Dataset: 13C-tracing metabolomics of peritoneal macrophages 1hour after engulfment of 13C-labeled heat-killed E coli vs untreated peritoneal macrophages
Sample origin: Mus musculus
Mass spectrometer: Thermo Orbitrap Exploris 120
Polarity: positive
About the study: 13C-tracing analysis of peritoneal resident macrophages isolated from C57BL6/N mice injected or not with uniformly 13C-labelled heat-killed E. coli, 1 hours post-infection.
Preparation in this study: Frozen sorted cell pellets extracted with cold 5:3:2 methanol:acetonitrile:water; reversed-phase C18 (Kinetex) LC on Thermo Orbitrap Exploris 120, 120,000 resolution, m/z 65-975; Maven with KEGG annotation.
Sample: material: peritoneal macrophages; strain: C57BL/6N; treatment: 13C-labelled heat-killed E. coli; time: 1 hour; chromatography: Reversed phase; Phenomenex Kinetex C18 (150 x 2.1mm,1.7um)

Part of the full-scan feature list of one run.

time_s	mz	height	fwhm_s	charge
143	85.076	3.0e6	1	-
143	401.287	1.4e6	1	1
143	102.128	2.1e6	19	-
143	357.261	1.5e6	1	1
143	313.235	1.3e6	2	1
144	83.061	3.4e6	3	-
146	83.061	4.3e6	1	-
147	81.045	3.6e6	2	-
147	425.215	1.8e6	2	1
147	99.056	1.5e6	3	-
147	110.071	1.4e6	4	-
147	113.071	1.3e6	1	-
147	130.159	2.7e6	9	-
147	102.128	2.2e6	5	-
149	81.045	2.9e6	2	-
150	81.045	3.4e6	1	-
152	378.321	1.4e6	1	1
153	102.128	2.3e6	2	-
153	83.061	3.8e6	1	-
155	424.363	1.9e6	2	1
156	429.319	3.2e6	3	1
156	338.342	2.2e6	3	1
156	85.076	4.5e6	3	-
156	380.337	2.1e6	3	1
156	385.293	3.3e6	3	1
157	83.061	4.2e6	3	-
157	102.128	2.5e6	4	-
157	341.266	1.9e6	3	1
157	99.056	1.7e6	2	-
158	124.087	1.7e6	1	1
158	110.071	1.4e6	3	1
158	113.071	1.3e6	2	-
158	85.076	4.0e6	2	1
159	341.266	1.5e6	2	1
160	81.045	3.8e6	4	-
161	110.020	3.7e6	8	-
161	98.512	1.6e6	12	-
162	85.076	5.6e6	1	1
162	83.061	4.8e6	1	1
163	124.087	1.8e6	2	1
163	87.092	1.7e6	2	-
163	110.071	1.6e6	3	-
163	128.118	1.4e6	2	1
163	83.061	6.2e6	1	1
163	99.056	1.8e6	3	-
164	85.076	5.9e6	1	-
164	81.045	3.7e6	2	-
164	508.304	2.3e6	2	1
164	394.353	1.7e6	4	1
165	399.308	2.5e6	3	1
165	83.061	3.9e6	1	-
165	355.282	2.7e6	4	1
166	81.045	3.1e6	2	-
167	85.076	2.6e6	1	-
167	83.061	1.9e6	1	-
169	81.045	3.5e6	5	-
169	83.061	2.8e6	2	-
170	85.076	5.7e6	1	-
170	87.092	1.6e6	2	-
170	102.128	2.5e6	1	-
171	724.528	2.7e6	18	1
172	81.045	3.2e6	2	-
172	256.264	2.8e6	2	1
173	87.092	2.0e6	1	-
173	124.087	1.7e6	1	1
173	99.056	1.4e6	1	-
173	126.103	1.4e6	1	-
173	128.118	1.4e6	1	-
173	81.045	3.6e6	4	-
173	744.555	2.1e6	28	-
173	368.425	2.5e6	5	1
174	102.128	2.5e6	5	-
174	85.076	3.5e6	1	-
177	85.076	4.2e6	3	1
178	81.045	3.5e6	2	-
178	282.279	1.4e6	2	1
178	83.061	2.9e6	1	-
179	81.045	2.5e6	1	-
180	83.061	1.7e6	1	-
180	81.045	3.1e6	4	-
180	85.076	2.2e6	1	-
183	83.061	2.8e6	2	-
183	367.336	2.0e6	5	1
184	640.195	1.7e6	5	1
184	782.568	4.4e6	2	1
184	808.583	2.5e6	2	1
185	102.128	2.6e6	6	-
186	81.045	3.3e6	1	-
187	83.061	3.0e6	1	1
187	81.045	3.6e6	2	-
187	102.128	2.8e6	2	-
188	88.112	1.5e6	35	-
188	85.076	3.5e6	1	-
188	102.128	2.8e6	2	-
189	74.096	2.1e6	57	-
189	110.020	1.5e6	17	-
190	83.061	2.1e6	1	-
192	130.159	2.8e6	48	-
192	102.128	2.7e6	3	-
193	83.061	4.1e6	1	-
193	124.087	1.5e6	1	-
193	85.076	7.4e6	1	-
193	81.045	3.6e6	2	-
193	640.195	1.5e6	4	1
195	83.061	2.7e6	2	1
195	144.982	3.2e6	2	-
197	144.982	3.3e6	2	-
197	102.128	2.4e6	2	-
198	83.061	2.3e6	1	1
198	81.045	3.0e6	1	-
198	87.092	1.7e6	1	1
198	128.118	1.6e6	1	-
198	99.056	1.4e6	1	-
198	126.103	1.4e6	1	-
198	85.076	7.1e6	1	1
198	83.061	4.4e6	1	1
199	130.159	2.9e6	5	-
199	102.128	2.7e6	2	-
199	74.096	2.1e6	4	-
200	81.045	3.9e6	1	-
200	83.061	3.2e6	1	-
200	99.056	1.4e6	1	-
200	537.395	8.7e6	8	1
200	88.112	1.5e6	5	-
201	87.092	1.8e6	1	-
201	126.103	1.3e6	1	-
201	128.118	1.6e6	1	-
202	102.128	2.9e6	2	-
203	83.061	1.7e6	1	-
203	81.045	2.8e6	2	-
203	87.092	1.7e6	1	-
203	124.087	1.5e6	1	-
203	74.097	2.1e6	1	-
205	83.061	2.4e6	2	-
205	87.092	1.7e6	1	-
205	124.087	1.4e6	1	-
205	128.118	1.4e6	1	-
205	102.128	2.9e6	5	-
205	130.159	2.9e6	4	-
205	110.020	1.6e6	4	-
205	88.112	1.4e6	4	-
206	146.980	1.9e6	69	-
208	102.128	2.4e6	2	-
208	124.087	1.3e6	2	-
208	74.096	2.1e6	3	-
209	85.076	4.5e6	1	-
209	87.092	1.6e6	2	1
210	74.096	2.1e6	5	-
210	85.076	5.2e6	1	-
212	85.076	5.1e6	1	-
212	81.045	3.8e6	4	-
212	83.061	3.5e6	2	1
213	130.159	3.1e6	6	-
213	102.128	2.6e6	1	-
214	85.076	6.9e6	3	-
214	85.076	3.3e6	1	-
214	541.121	1.4e6	5	1
214	83.061	4.2e6	2	-
215	536.166	9.3e6	5	1
215	74.096	2.4e6	4	-
216	87.092	1.5e6	2	1
218	74.096	2.1e6	2	-
219	83.061	4.0e6	1	-
219	85.076	5.6e6	2	-
219	81.045	4.0e6	8	-
219	90.977	2.3e6	2	-
219	88.112	1.8e6	12	-
219	226.951	1.6e6	4	-
219	87.092	1.6e6	1	-
219	99.056	1.5e6	1	-
219	124.087	1.4e6	1	1
220	144.982	6.1e6	18	-
221	130.159	4.4e6	9	1
221	102.128	4.2e6	2	1
221	88.112	2.2e6	3	1
221	226.952	3.2e6	2	1
221	90.977	2.8e6	3	-
221	144.982	7.8e6	2	1
222	413.266	2.4e6	2	1
222	85.076	6.7e6	2	-
222	83.061	4.7e6	2	-
222	110.020	2.8e6	15	-
222	391.284	1.9e6	2	1
222	110.071	1.4e6	2	-
223	145.170	1.3e6	1	-
223	98.512	5.7e6	1	-
223	703.575	5.5e6	5	1
223	782.568	3.2e6	7	1
223	808.584	1.7e6	7	1
223	223.988	1.3e7	2	1
223	393.298	1.0e7	3	1
223	369.352	3.2e6	8	1
223	200.972	2.1e6	2	-
224	111.020	1.5e8	1	-
224	89.507	1.1e8	2	-
224	109.023	1.7e7	1	-
224	90.507	1.4e7	2	-
224	205.017	1.0e7	1	1
224	82.537	8.2e6	2	-
224	180.990	6.0e6	1	-
224	371.316	3.8e6	3	1
224	151.035	3.0e6	2	-
224	156.991	2.8e6	1	-
224	68.994	2.3e6	1	-
224	73.532	1.9e6	2	-
224	354.136	1.5e6	2	-
224	254.148	1.4e6	2	2
224	112.018	5.9e7	3	-
224	184.986	4.0e7	2	1
224	99.512	3.5e7	1	-
224	94.045	1.8e7	2	-
224	111.522	1.5e7	3	-
224	139.988	1.5e7	2	1
224	100.510	1.2e7	3	-
224	113.017	8.5e6	2	-
224	132.531	7.7e6	3	-
224	760.586	6.9e6	5	1
224	112.520	5.8e6	3	-
224	91.505	4.8e6	3	-
224	163.991	4.7e6	6	-
224	140.996	4.4e6	2	-
224	165.991	3.8e6	2	-
224	122.547	3.8e6	1	-
224	143.959	3.4e6	2	-
224	100.011	2.5e6	2	-
224	185.983	2.2e6	2	-
224	226.012	2.2e6	2	-
224	289.889	2.2e6	2	-
224	188.978	2.1e6	2	-
224	132.035	2.1e6	3	-
224	418.748	1.8e6	4	-
224	142.991	1.8e6	2	-
224	95.044	1.6e6	2	-
224	94.546	1.4e6	2	-
224	734.570	1.4e6	4	1
224	131.534	1.9e7	3	-
224	159.969	1.3e7	2	1
224	181.988	9.1e6	2	1
224	209.013	3.8e6	2	1
224	786.601	3.3e6	5	1
224	330.916	2.8e6	2	-
224	112.518	2.7e6	3	-
224	286.892	2.5e6	2	-
224	327.918	2.4e6	2	-
224	408.258	2.4e6	5	-
224	85.076	1.7e6	2	-
225	98.512	1.2e8	1	-
225	113.964	2.9e7	2	-
225	98.014	1.4e7	1	-
225	81.045	6.1e6	1	-
225	118.528	6.1e6	2	-
225	140.962	3.9e6	2	-
225	156.991	3.1e6	2	-
225	115.964	2.8e6	2	-
225	112.967	2.2e6	2	-
225	83.060	2.0e6	1	-
225	102.034	3.5e7	2	-
225	99.512	3.3e7	2	-
225	109.522	2.1e7	2	-
225	81.521	8.6e6	2	-
225	89.008	6.9e6	2	-
225	111.519	6.8e6	3	-
225	167.013	6.4e6	2	1
225	122.547	6.3e6	2	-
225	125.986	6.0e6	2	-
225	88.509	5.4e6	2	-
225	153.993	3.4e6	2	-
225	420.764	2.6e6	5	2
225	102.536	2.5e6	2	-
225	184.001	2.2e6	2	-
225	271.916	2.1e6	2	-
225	182.988	1.8e6	2	-
225	224.012	1.7e6	8	-
225	100.014	1.6e6	3	-
225	143.997	1.4e6	2	-
225	110.020	3.0e8	2	1
225	98.512	1.6e8	1	-
225	90.526	1.6e7	2	-
225	195.993	2.9e6	10	-
225	400.765	2.7e6	5	2
225	133.033	1.4e6	2	-
225	158.986	1.4e6	7	-
225	113.017	6.1e6	1	-
225	119.014	4.5e6	3	-
225	130.522	3.7e6	2	-
226	68.994	3.6e6	2	-
226	89.507	1.1e8	2	-
226	159.969	1.2e7	1	-
226	115.964	1.7e6	1	-
226	98.512	1.7e8	1	-
226	99.512	1.8e7	6	-
226	118.528	8.3e6	2	-
226	113.017	4.3e6	5	-
226	343.286	3.3e6	6	2
226	434.305	1.5e6	6	2
227	399.764	8.5e6	6	2
227	131.974	6.5e6	1	-
227	407.756	4.7e6	6	1
227	113.964	4.2e7	2	-
227	98.512	2.1e8	2	1
227	89.507	1.3e8	2	-
227	200.996	2.5e6	9	-
227	141.959	4.2e7	4	1
227	88.509	8.0e6	2	-
227	77.999	7.0e6	4	-
227	68.994	4.3e6	2	-
227	115.964	1.9e6	2	-
227	131.035	1.4e6	4	-
228	110.020	3.7e8	3	-
228	110.522	3.2e7	7	-
228	328.915	1.3e7	6	-
228	183.988	6.4e6	8	1
228	152.995	4.6e6	7	-
228	138.995	3.5e6	7	-
228	110.521	7.7e6	7	-
228	285.894	2.1e6	6	-
228	326.920	1.7e6	6	-
228	113.964	5.2e7	2	1
228	90.009	8.0e6	8	-
228	98.512	2.3e8	2	1
228	89.507	1.4e8	2	1
228	182.985	1.1e8	9	1
228	154.990	8.2e7	9	1
228	141.959	4.5e7	5	1
228	110.522	3.4e7	2	-
228	109.023	2.3e7	5	-
228	287.889	1.7e7	6	-
228	99.014	1.6e7	7	-
228	159.969	1.5e7	4	1
228	130.533	1.2e7	6	-
228	118.528	8.7e6	4	-
228	102.034	8.5e6	2	-
228	180.990	7.4e6	5	1
228	88.509	7.3e6	6	-
228	99.013	4.8e6	8	-
228	68.994	4.6e6	4	-
228	155.991	2.1e6	9	-
228	109.524	2.0e6	7	-
229	305.899	4.8e6	6	-
229	172.956	3.7e6	4	1
229	87.004	2.3e6	7	-
229	114.964	1.5e6	5	-
229	196.017	1.5e6	9	-
229	131.974	9.2e6	7	-
229	111.522	3.9e6	2	-
229	318.887	1.5e6	3	-
229	110.020	3.5e8	2	1
229	89.507	1.4e8	2	1
229	184.986	6.8e6	1	-
229	110.519	6.2e6	7	-
229	77.999	5.8e6	3	-
229	167.999	3.7e6	9	-
229	139.963	2.8e6	9	-
229	90.007	2.2e6	8	-
229	282.910	1.4e6	2	-
230	97.515	1.4e7	7	-
230	90.507	3.4e6	5	-
230	116.524	2.2e6	9	-
230	98.512	2.2e8	2	1
230	89.507	1.2e8	1	-
230	202.078	3.1e6	12	1
230	126.972	2.6e6	8	-
230	112.018	1.5e7	2	-
230	111.968	3.3e6	8	-
230	99.011	2.2e6	6	-
231	110.020	2.9e8	1	-
231	89.507	1.1e8	2	-
231	111.020	3.4e7	2	1
231	110.020	3.0e8	2	-
231	113.964	4.9e7	3	-
231	130.533	6.6e6	3	-
231	98.512	1.7e8	1	-
231	159.969	1.0e7	5	-
232	111.021	2.8e7	1	-
232	144.982	3.1e6	4	-
232	98.512	1.8e8	3	-
232	110.522	1.7e7	2	-
232	102.034	6.9e6	3	-
232	77.999	4.3e6	2	-
232	184.986	4.0e6	3	-
232	146.980	1.5e6	11	-
233	113.964	3.3e7	1	-
233	77.999	3.8e6	2	-
233	111.020	2.6e7	3	-
233	144.982	3.1e6	2	1
234	110.020	1.5e8	2	-
234	98.512	1.1e8	1	-
234	111.522	1.6e6	5	-
234	98.512	1.3e8	4	-
235	110.020	1.2e8	1	-
235	113.964	2.4e7	2	-
235	90.526	4.1e6	5	-
235	118.528	3.6e6	2	-
235	144.982	2.8e6	2	-
235	102.034	6.2e6	8	-
235	88.509	2.7e6	4	-
235	111.020	1.7e7	3	-
235	77.999	2.2e6	4	-
235	90.507	1.4e6	2	-
236	81.521	1.4e6	2	-
